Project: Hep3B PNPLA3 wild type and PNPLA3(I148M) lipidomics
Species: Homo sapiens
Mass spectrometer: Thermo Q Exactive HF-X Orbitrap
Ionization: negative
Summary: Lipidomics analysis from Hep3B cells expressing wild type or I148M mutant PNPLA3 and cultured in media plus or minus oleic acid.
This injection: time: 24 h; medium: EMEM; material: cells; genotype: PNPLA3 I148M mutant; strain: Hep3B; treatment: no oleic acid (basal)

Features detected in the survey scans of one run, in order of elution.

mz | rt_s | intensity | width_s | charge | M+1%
1581.9203 | 1128 | 7.1e4 | 11 | 1 | 91
1011.8113 | 1128 | 6.7e4 | 20 | 1 | 82
834.7552 | 1129 | 7.0e4 | 5 | 1 | 64
966.7174 | 1129 | 5.1e4 | 20 | - | -
1495.9614 | 1129 | 4.8e4 | 11 | 1 | 91
820.7408 | 1129 | 4.1e4 | 5 | - | -
717.6115 | 1130 | 4.4e4 | 40 | - | -
1507.9146 | 1130 | 3.9e4 | 8 | 1 | 89
659.4542 | 1132 | 4.0e4 | 30 | - | -
1385.9483 | 1133 | 1.8e5 | 10 | 1 | 79
856.6804 | 1133 | 1.6e5 | 7 | 1 | 58
742.6322 | 1133 | 5.1e4 | 87 | - | -
1007.8975 | 1133 | 4.9e4 | 11 | - | -
1471.9616 | 1134 | 2.3e5 | 10 | 1 | 81
724.4870 | 1134 | 6.4e4 | 9 | 2 | 100
812.5855 | 1134 | 4.4e4 | 65 | - | -
1539.9470 | 1134 | 6.7e4 | 8 | 1 | 83
861.5929 | 1134 | 5.4e4 | 67 | - | -
724.6834 | 1136 | 1.2e5 | 5 | 1 | 52
792.6709 | 1136 | 4.4e4 | 6 | - | -
1433.9462 | 1137 | 5.3e4 | 10 | 1 | 85
1411.9643 | 1138 | 2.8e5 | 10 | 1 | 97
736.5851 | 1138 | 1.2e5 | 129 | - | -
736.6833 | 1142 | 9.4e4 | 5 | 1 | 51
1437.9819 | 1143 | 1.5e5 | 9 | 1 | 99
368.9615 | 1143 | 1.4e5 | 14 | - | -
1499.9905 | 1143 | 5.8e4 | 8 | 1 | 64
1347.9318 | 1144 | 9.5e4 | 10 | 1 | 92
1489.9333 | 1144 | 9.2e4 | 14 | - | -
1396.9335 | 1144 | 7.6e4 | 13 | - | -
248.8912 | 1144 | 6.3e4 | 11 | - | -
239.1287 | 1144 | 4.1e4 | 60 | - | -
1373.9479 | 1145 | 3.7e5 | 12 | 1 | 89
407.1687 | 1145 | 8.2e4 | 79 | 1 | 35
248.8848 | 1145 | 7.1e4 | 14 | - | -
1421.9458 | 1146 | 3.1e5 | 12 | 1 | 96
846.7563 | 1146 | 9.8e4 | 10 | 1 | 56
513.4515 | 1146 | 9.1e4 | 92 | - | -
1557.9208 | 1146 | 5.8e4 | 17 | 1 | 87
820.7408 | 1147 | 1.1e5 | 5 | 1 | 50
699.4782 | 1147 | 9.6e4 | 8 | 2 | 104
1490.9367 | 1147 | 7.7e4 | 15 | 1 | 60
848.7712 | 1148 | 2.4e5 | 6 | 1 | 63
822.7555 | 1148 | 1.7e5 | 4 | 1 | 50
457.3883 | 1148 | 7.0e4 | 73 | - | -
569.5152 | 1148 | 6.6e4 | 11 | - | -
299.9190 | 1149 | 3.3e5 | 99 | 1 | 13
916.7586 | 1149 | 4.7e4 | 4 | - | -
583.5300 | 1149 | 2.7e5 | 72 | - | -
499.4354 | 1149 | 2.6e5 | 76 | - | -
1463.9219 | 1149 | 4.2e4 | 14 | - | -
462.3224 | 1149 | 4.1e4 | 26 | - | -
293.1759 | 1150 | 3.0e5 | 202 | - | -
551.5409 | 1150 | 2.1e5 | 82 | - | -
712.4869 | 1150 | 1.8e5 | 9 | 2 | 83
611.5617 | 1150 | 1.7e5 | 74 | - | -
700.4825 | 1150 | 6.3e4 | 11 | - | -
313.2384 | 1150 | 4.7e4 | 39 | - | -
213.9105 | 1150 | 4.1e4 | 94 | - | -
482.3357 | 1150 | 3.8e4 | 51 | - | -
579.5722 | 1151 | 1.8e5 | 103 | - | -
1476.9980 | 1151 | 1.7e5 | 20 | - | -
1515.9476 | 1151 | 1.7e5 | 10 | 1 | 93
1583.9351 | 1151 | 7.5e4 | 11 | 1 | 91
1509.9287 | 1151 | 4.2e4 | 10 | 1 | 133
555.4984 | 1152 | 3.2e5 | 94 | 1 | 41
737.5804 | 1152 | 9.9e4 | 102 | - | -
1651.9217 | 1152 | 4.6e4 | 8 | 1 | 121
727.5998 | 1153 | 4.7e4 | 89 | - | -
514.4542 | 1153 | 4.6e4 | 24 | - | -
565.5565 | 1154 | 2.4e5 | 94 | 1 | 40
735.5818 | 1154 | 2.3e5 | 134 | - | -
542.4861 | 1154 | 5.1e4 | 25 | - | -
1543.9702 | 1154 | 5.0e4 | 7 | - | -
629.4431 | 1154 | 4.8e4 | 11 | - | -
481.3323 | 1155 | 9.4e4 | 98 | - | -
725.4953 | 1156 | 9.5e4 | 11 | 2 | 113
1609.9503 | 1156 | 6.8e4 | 10 | 1 | 86
557.5028 | 1156 | 4.4e4 | 37 | - | -
1677.9363 | 1156 | 4.3e4 | 9 | 1 | 66
1473.9771 | 1157 | 3.5e5 | 10 | 1 | 81
584.5330 | 1157 | 1.3e5 | 42 | - | -
1541.9644 | 1157 | 1.1e5 | 11 | 1 | 91
862.6861 | 1157 | 7.0e4 | 7 | 1 | 57
271.2281 | 1157 | 4.0e4 | 57 | - | -
668.6266 | 1157 | 4.0e4 | 32 | - | -
761.6045 | 1157 | 3.9e4 | 92 | - | -
485.4197 | 1157 | 9.8e4 | 77 | - | -
1294.1266 | 1157 | 5.7e4 | 4 | 1 | 105
708.6884 | 1158 | 8.8e4 | 5 | 1 | 66
1435.9611 | 1159 | 4.4e4 | 11 | 1 | 81
1413.9794 | 1160 | 2.0e5 | 11 | 1 | 82
1387.9622 | 1161 | 7.8e4 | 12 | 1 | 68
716.6163 | 1161 | 4.1e4 | 22 | - | -
248.9726 | 1163 | 3.8e5 | 220 | - | -
1478.0093 | 1163 | 1.5e5 | 12 | 1 | 85
248.8881 | 1163 | 9.1e4 | 19 | - | -
249.0332 | 1164 | 8.8e4 | 31 | - | -
750.6982 | 1164 | 7.1e4 | 5 | - | -
214.4079 | 1164 | 5.5e4 | 9 | - | -
1461.9779 | 1164 | 4.0e4 | 6 | 1 | 117
848.7716 | 1164 | 6.1e4 | 5 | - | -
1439.9962 | 1165 | 2.0e5 | 11 | 1 | 85
822.7559 | 1167 | 5.7e4 | 5 | - | -
715.6128 | 1168 | 8.2e4 | 128 | - | -
1466.0112 | 1168 | 3.8e4 | 6 | - | -
249.0292 | 1169 | 6.9e4 | 15 | - | -
248.8855 | 1169 | 6.7e4 | 4 | - | -
700.4872 | 1170 | 4.3e4 | 9 | - | -
1592.3765 | 1171 | 6.9e4 | 5 | 1 | 90
1492.9531 | 1171 | 4.0e4 | 12 | - | -
1349.9464 | 1172 | 5.0e4 | 11 | 1 | 80
995.8763 | 1172 | 1.9e5 | 5 | 1 | 77
748.6192 | 1172 | 4.9e4 | 35 | - | -
1063.8651 | 1172 | 4.5e4 | 4 | - | -
1375.9636 | 1173 | 2.3e5 | 12 | 1 | 80
640.5951 | 1173 | 6.3e4 | 71 | - | -
713.4947 | 1173 | 5.9e4 | 19 | - | -
1491.9506 | 1173 | 3.8e4 | 16 | - | -
1543.9795 | 1175 | 5.4e4 | 13 | 1 | 120
1295.1303 | 1175 | 4.4e4 | 4 | - | -
229.9055 | 1176 | 6.2e4 | 12 | - | -
1585.9501 | 1176 | 5.8e4 | 9 | - | -
687.4836 | 1176 | 3.9e4 | 11 | - | -
1475.9925 | 1178 | 1.8e5 | 11 | 1 | 84
236.1052 | 1178 | 7.9e4 | 126 | - | -
713.9968 | 1178 | 6.8e4 | 14 | - | -
1517.9639 | 1179 | 8.1e4 | 12 | 1 | 80
727.0042 | 1179 | 6.1e4 | 11 | 2 | 57
1586.9527 | 1179 | 5.1e4 | 11 | - | -
773.6419 | 1179 | 4.1e4 | 42 | - | -
214.4103 | 1179 | 8.8e4 | 32 | - | -
356.1438 | 1179 | 5.0e4 | 13 | - | -
248.8850 | 1180 | 2.2e5 | 7 | - | -
1013.8260 | 1180 | 9.8e4 | 20 | 1 | 53
248.9406 | 1180 | 9.4e4 | 14 | - | -
359.0707 | 1180 | 8.1e4 | 9 | - | -
317.9513 | 1180 | 6.1e4 | 14 | - | -
223.0282 | 1180 | 4.9e4 | 26 | - | -
446.9056 | 1181 | 2.1e5 | 26 | - | -
248.9274 | 1181 | 7.9e4 | 9 | - | -
726.5024 | 1181 | 7.6e4 | 11 | 1 | 46
1480.0215 | 1181 | 6.9e4 | 11 | 1 | 126
328.9035 | 1181 | 4.1e4 | 18 | - | -
210.9687 | 1181 | 3.9e4 | 14 | - | -
486.4227 | 1181 | 3.9e4 | 15 | - | -
848.7715 | 1182 | 2.5e5 | 4 | 1 | 61
248.9752 | 1182 | 2.1e5 | 6 | - | -
348.9539 | 1182 | 1.1e5 | 14 | - | -
248.9883 | 1182 | 9.8e4 | 5 | - | -
918.7170 | 1182 | 8.5e4 | 27 | 1 | 73
330.9934 | 1182 | 6.5e4 | 10 | - | -
277.1444 | 1182 | 5.2e4 | 11 | - | -
396.9676 | 1182 | 4.8e4 | 11 | - | -
368.8893 | 1182 | 4.7e4 | 16 | - | -
873.7178 | 1182 | 4.6e4 | 3 | - | -
847.7024 | 1182 | 4.5e4 | 3 | - | -
204.9700 | 1183 | 1.9e5 | 11 | - | -
362.9411 | 1183 | 1.4e5 | 11 | - | -
248.9798 | 1183 | 1.1e5 | 11 | - | -
248.9361 | 1183 | 1.1e5 | 8 | - | -
430.0690 | 1183 | 9.3e4 | 51 | - | -
227.9815 | 1183 | 7.9e4 | 30 | - | -
944.7328 | 1183 | 7.6e4 | 26 | 1 | 61
430.9283 | 1183 | 7.4e4 | 18 | - | -
464.9549 | 1183 | 5.4e4 | 13 | - | -
874.7865 | 1183 | 5.3e4 | 6 | - | -
372.9017 | 1183 | 4.5e4 | 18 | - | -
472.9173 | 1183 | 4.4e4 | 26 | - | -
300.9021 | 1183 | 4.3e4 | 16 | - | -
326.9047 | 1183 | 4.3e4 | 7 | - | -
240.9284 | 1183 | 4.2e4 | 10 | - | -
514.8928 | 1184 | 1.3e5 | 34 | - | -
248.9693 | 1184 | 9.9e4 | 11 | - | -
1415.9941 | 1184 | 7.9e4 | 11 | 1 | 82
1389.9783 | 1184 | 6.2e4 | 9 | 1 | 45
440.8889 | 1184 | 4.5e4 | 12 | - | -
462.8801 | 1184 | 4.4e4 | 11 | - | -
530.8671 | 1184 | 3.9e4 | 15 | - | -
248.9933 | 1185 | 6.9e4 | 19 | - | -
296.8925 | 1185 | 6.1e4 | 37 | - | -
280.9665 | 1185 | 4.8e4 | 9 | - | -
444.8908 | 1186 | 4.2e4 | 8 | - | -
326.1875 | 1186 | 4.1e4 | 28 | - | -
248.8906 | 1186 | 1.6e5 | 14 | - | -
538.9595 | 1186 | 9.2e4 | 34 | - | -
1442.0104 | 1186 | 8.7e4 | 12 | 1 | 103
580.5757 | 1186 | 7.9e4 | 88 | - | -
604.8718 | 1186 | 6.0e4 | 29 | - | -
623.5987 | 1186 | 3.9e4 | 56 | - | -
624.8682 | 1187 | 6.0e4 | 11 | - | -
506.9816 | 1187 | 4.9e4 | 30 | - | -
582.5308 | 1187 | 4.3e4 | 11 | - | -
608.6069 | 1188 | 6.5e4 | 99 | - | -
736.5853 | 1189 | 9.5e4 | 14 | - | -
582.8804 | 1189 | 7.9e4 | 34 | - | -
667.6238 | 1189 | 7.4e4 | 66 | - | -
672.8595 | 1189 | 4.1e4 | 21 | - | -
1294.1267 | 1190 | 9.2e4 | 5 | 1 | 112
288.1398 | 1190 | 4.3e4 | 52 | - | -
606.9475 | 1191 | 4.6e4 | 13 | - | -
794.6323 | 1192 | 5.3e4 | 8 | - | -
556.8806 | 1193 | 5.6e4 | 33 | - | -
815.6043 | 1193 | 5.4e4 | 5 | - | -
610.5616 | 1193 | 4.5e4 | 20 | - | -
859.5874 | 1193 | 8.2e4 | 11 | - | -
297.0590 | 1193 | 4.5e4 | 52 | - | -
280.8983 | 1194 | 4.9e4 | 25 | - | -
716.6163 | 1194 | 4.0e4 | 23 | - | -
593.5879 | 1195 | 1.7e5 | 98 | - | -
1433.0208 | 1195 | 5.1e4 | 10 | - | -
401.9253 | 1195 | 4.1e4 | 32 | - | -
248.8914 | 1196 | 1.4e5 | 7 | - | -
1378.9811 | 1196 | 5.8e4 | 10 | - | -
1493.9644 | 1196 | 3.9e4 | 9 | - | -
248.9847 | 1197 | 9.0e4 | 6 | - | -
386.9395 | 1197 | 5.8e4 | 19 | - | -
285.0316 | 1197 | 4.7e4 | 35 | - | -
597.5458 | 1197 | 4.5e4 | 74 | - | -
1561.9534 | 1197 | 4.1e4 | 9 | - | -
773.6421 | 1197 | 3.8e4 | 19 | - | -
453.9261 | 1197 | 3.8e4 | 32 | - | -
249.0314 | 1198 | 1.9e5 | 16 | - | -
1457.0282 | 1198 | 1.7e5 | 14 | 1 | 60
541.4835 | 1198 | 8.2e4 | 71 | - | -
488.8930 | 1198 | 5.9e4 | 26 | - | -
525.4703 | 1198 | 4.2e4 | 34 | - | -
376.9035 | 1198 | 4.1e4 | 17 | - | -
1430.0093 | 1199 | 3.3e5 | 12 | 1 | 84
248.8848 | 1199 | 1.7e5 | 8 | - | -
612.5643 | 1199 | 7.8e4 | 74 | - | -
248.9885 | 1199 | 6.5e4 | 10 | - | -
373.0499 | 1199 | 5.8e4 | 17 | - | -
435.8938 | 1199 | 5.0e4 | 36 | - | -
443.0618 | 1199 | 4.5e4 | 25 | - | -
529.4722 | 1199 | 4.3e4 | 11 | - | -
581.1378 | 1199 | 4.2e4 | 47 | - | -
306.9190 | 1200 | 1.5e5 | 34 | - | -
1377.9781 | 1200 | 7.7e4 | 11 | - | -
379.1559 | 1200 | 4.0e4 | 14 | - | -
333.9379 | 1201 | 6.7e4 | 34 | - | -
211.0972 | 1201 | 6.3e4 | 113 | - | -
471.4041 | 1201 | 5.5e4 | 71 | - | -
668.6266 | 1201 | 4.6e4 | 24 | - | -
498.9169 | 1201 | 4.2e4 | 17 | - | -
674.9345 | 1201 | 4.2e4 | 23 | - | -
748.6189 | 1201 | 4.0e4 | 11 | - | -
744.5978 | 1202 | 4.5e4 | 28 | - | -
794.6319 | 1202 | 4.4e4 | 7 | - | -
300.0964 | 1202 | 4.4e4 | 21 | - | -
724.8726 | 1202 | 4.1e4 | 7 | - | -
813.5975 | 1203 | 2.4e5 | 10 | 1 | 59
588.8976 | 1203 | 1.4e5 | 27 | - | -
797.6027 | 1203 | 1.3e5 | 9 | - | -
656.8850 | 1203 | 1.2e5 | 26 | - | -
695.6547 | 1203 | 5.9e4 | 12 | - | -
578.8688 | 1203 | 5.2e4 | 26 | - | -
763.6047 | 1203 | 4.8e4 | 19 | - | -
692.8559 | 1203 | 4.0e4 | 5 | - | -
462.3225 | 1204 | 4.3e4 | 11 | - | -
594.5913 | 1205 | 7.7e4 | 94 | - | -
540.9048 | 1205 | 4.3e4 | 32 | - | -
860.5900 | 1205 | 4.2e4 | 21 | - | -
572.8529 | 1205 | 4.0e4 | 26 | - | -
522.9144 | 1206 | 5.7e4 | 14 | - | -
273.9804 | 1206 | 5.0e4 | 32 | - | -
572.9240 | 1206 | 4.3e4 | 21 | - | -
798.6057 | 1207 | 6.6e4 | 12 | - | -
714.6239 | 1207 | 4.8e4 | 19 | - | -
410.9513 | 1207 | 4.6e4 | 29 | - | -
469.9129 | 1207 | 3.8e4 | 13 | - | -
442.8939 | 1208 | 8.6e4 | 34 | - | -
510.8811 | 1208 | 6.9e4 | 26 | - | -
367.9606 | 1208 | 5.6e4 | 19 | - | -
352.9878 | 1208 | 4.4e4 | 25 | - | -
504.9364 | 1209 | 2.7e5 | 27 | - | -
274.9766 | 1209 | 1.9e5 | 36 | - | -
536.8838 | 1209 | 1.7e5 | 30 | - | -
607.6037 | 1209 | 1.5e5 | 120 | - | -
400.9091 | 1209 | 1.4e5 | 33 | - | -
621.6191 | 1209 | 1.4e5 | 100 | - | -
470.9717 | 1209 | 1.2e5 | 17 | - | -
374.9066 | 1209 | 1.2e5 | 34 | - | -
639.5930 | 1209 | 1.1e5 | 73 | - | -
500.4386 | 1209 | 1.0e5 | 94 | - | -
436.9491 | 1209 | 8.0e4 | 34 | - | -
294.1792 | 1209 | 6.9e4 | 36 | - | -
298.9572 | 1209 | 4.9e4 | 34 | - | -
436.8769 | 1209 | 4.1e4 | 6 | - | -
402.9844 | 1209 | 1.5e5 | 8 | - | -
238.9316 | 1209 | 1.5e5 | 36 | - | -
468.8964 | 1209 | 1.2e5 | 34 | - | -
308.9158 | 1209 | 5.5e4 | 10 | - | -
330.0359 | 1209 | 4.6e4 | 36 | - | -
394.8919 | 1209 | 4.2e4 | 21 | - | -
265.9507 | 1209 | 4.2e4 | 8 | - | -
248.9481 | 1210 | 2.5e5 | 8 | - | -
248.9754 | 1210 | 1.9e5 | 5 | - | -
248.9360 | 1210 | 9.2e4 | 5 | - | -
248.9274 | 1210 | 7.3e4 | 10 | - | -
239.0923 | 1210 | 7.1e4 | 74 | - | -
248.7127 | 1210 | 6.2e4 | 9 | - | -
356.1438 | 1210 | 4.6e4 | 9 | - | -
249.2054 | 1210 | 4.1e4 | 6 | - | -
460.1185 | 1210 | 4.0e4 | 5 | - | -
267.0099 | 1211 | 1.8e5 | 37 | - | -
248.8901 | 1211 | 1.6e5 | 4 | - | -
951.7655 | 1211 | 9.7e4 | 5 | 1 | 72
925.7505 | 1211 | 9.5e4 | 6 | 1 | 61
357.0112 | 1211 | 6.3e4 | 5 | - | -
266.9322 | 1211 | 6.1e4 | 18 | - | -
328.9977 | 1211 | 4.6e4 | 22 | - | -
402.8848 | 1211 | 4.5e4 | 5 | - | -
303.9136 | 1212 | 5.3e4 | 17 | - | -
224.9988 | 1212 | 4.6e4 | 14 | - | -
207.0883 | 1213 | 6.1e4 | 58 | - | -
215.1284 | 1213 | 3.9e4 | 101 | - | -
225.0072 | 1214 | 8.5e4 | 10 | - | -
268.9543 | 1214 | 4.4e4 | 15 | - | -
215.0046 | 1215 | 6.8e4 | 10 | - | -
865.7057 | 1215 | 5.2e4 | 5 | 1 | 50
226.9656 | 1216 | 2.6e5 | 16 | - | -
285.9087 | 1216 | 4.5e4 | 18 | - | -
927.7660 | 1217 | 2.5e5 | 5 | 1 | 58
977.7826 | 1218 | 1.0e5 | 5 | 1 | 71
228.9633 | 1218 | 4.5e4 | 29 | - | -
248.9883 | 1218 | 5.0e4 | 6 | - | -
248.9449 | 1219 | 3.1e5 | 25 | - | -
249.0317 | 1219 | 2.6e5 | 7 | - | -
248.9750 | 1219 | 1.9e5 | 15 | - | -
334.9972 | 1219 | 1.7e5 | 24 | - | -
332.9218 | 1219 | 1.5e5 | 24 | - | -
248.9841 | 1219 | 1.2e5 | 8 | - | -
248.9405 | 1219 | 1.1e5 | 24 | - | -
248.9320 | 1219 | 9.1e4 | 8 | - | -
300.9019 | 1219 | 5.5e4 | 22 | - | -
429.1507 | 1219 | 5.4e4 | 14 | - | -
210.9987 | 1219 | 4.6e4 | 23 | - | -
260.9160 | 1219 | 4.3e4 | 11 | - | -
280.9665 | 1219 | 4.1e4 | 33 | - | -
248.8850 | 1220 | 2.1e5 | 5 | - | -
240.9284 | 1220 | 4.2e4 | 22 | - | -
372.9016 | 1220 | 4.1e4 | 9 | - | -
761.6048 | 1220 | 4.1e4 | 25 | - | -
396.8910 | 1220 | 3.8e4 | 23 | - | -
636.6382 | 1221 | 5.7e4 | 30 | - | -
394.8919 | 1221 | 5.5e4 | 16 | - | -
396.9675 | 1221 | 4.8e4 | 22 | - | -
299.2591 | 1221 | 3.8e4 | 43 | - | -
374.9065 | 1222 | 1.4e5 | 20 | - | -
430.0690 | 1222 | 9.0e4 | 22 | - | -
710.6495 | 1222 | 7.0e4 | 22 | - | -
532.9422 | 1222 | 4.9e4 | 17 | - | -
269.2122 | 1222 | 4.3e4 | 68 | - | -
723.6856 | 1222 | 4.2e4 | 20 | - | -
248.9929 | 1223 | 6.7e4 | 25 | - | -
308.9160 | 1223 | 5.4e4 | 23 | - | -
540.9052 | 1223 | 4.8e4 | 15 | - | -
410.9514 | 1223 | 4.7e4 | 19 | - | -
757.6467 | 1223 | 4.4e4 | 18 | - | -
324.9684 | 1223 | 4.4e4 | 22 | - | -
453.9258 | 1223 | 4.2e4 | 23 | - | -
482.3359 | 1223 | 3.9e4 | 22 | - | -
588.8977 | 1224 | 1.3e5 | 8 | - | -
514.8929 | 1224 | 1.3e5 | 20 | - | -
485.4196 | 1224 | 1.0e5 | 22 | - | -
581.5275 | 1224 | 8.3e4 | 22 | - | -
407.1687 | 1224 | 6.0e4 | 23 | - | -
368.8893 | 1224 | 5.6e4 | 19 | - | -
624.8681 | 1224 | 4.2e4 | 5 | - | -
285.0315 | 1224 | 3.8e4 | 20 | - | -
504.9364 | 1225 | 3.0e5 | 19 | - | -
611.5619 | 1225 | 1.5e5 | 23 | - | -
584.5325 | 1225 | 9.7e4 | 22 | - | -
435.8939 | 1225 | 5.8e4 | 26 | - | -
695.6547 | 1225 | 5.5e4 | 22 | - | -
1432.0234 | 1225 | 5.4e4 | 11 | - | -
369.9647 | 1225 | 5.2e4 | 17 | - | -
572.9240 | 1225 | 4.3e4 | 5 | - | -
306.9189 | 1226 | 1.7e5 | 22 | - | -
735.5817 | 1226 | 1.1e5 | 18 | - | -
298.9574 | 1226 | 4.8e4 | 24 | - | -
348.9539 | 1227 | 1.2e5 | 22 | - | -
333.9379 | 1227 | 7.8e4 | 21 | - | -
622.6225 | 1227 | 7.4e4 | 29 | - | -
376.9035 | 1227 | 5.3e4 | 20 | - | -
488.8930 | 1227 | 4.8e4 | 16 | - | -
719.5861 | 1227 | 3.9e4 | 8 | - | -
420.9054 | 1227 | 3.8e4 | 19 | - | -
322.8932 | 1227 | 3.8e4 | 16 | - | -
385.9387 | 1228 | 2.6e5 | 21 | - | -
640.5951 | 1228 | 6.5e4 | 15 | - | -
371.9009 | 1228 | 5.4e4 | 24 | - | -
286.0267 | 1228 | 2.0e5 | 22 | - | -
214.4097 | 1228 | 8.9e4 | 26 | - | -
248.9885 | 1228 | 8.7e4 | 7 | - | -
248.7135 | 1228 | 5.0e4 | 9 | - | -
436.8768 | 1228 | 4.9e4 | 18 | - | -
265.9506 | 1228 | 4.7e4 | 22 | - | -
401.9254 | 1229 | 5.8e4 | 20 | - | -
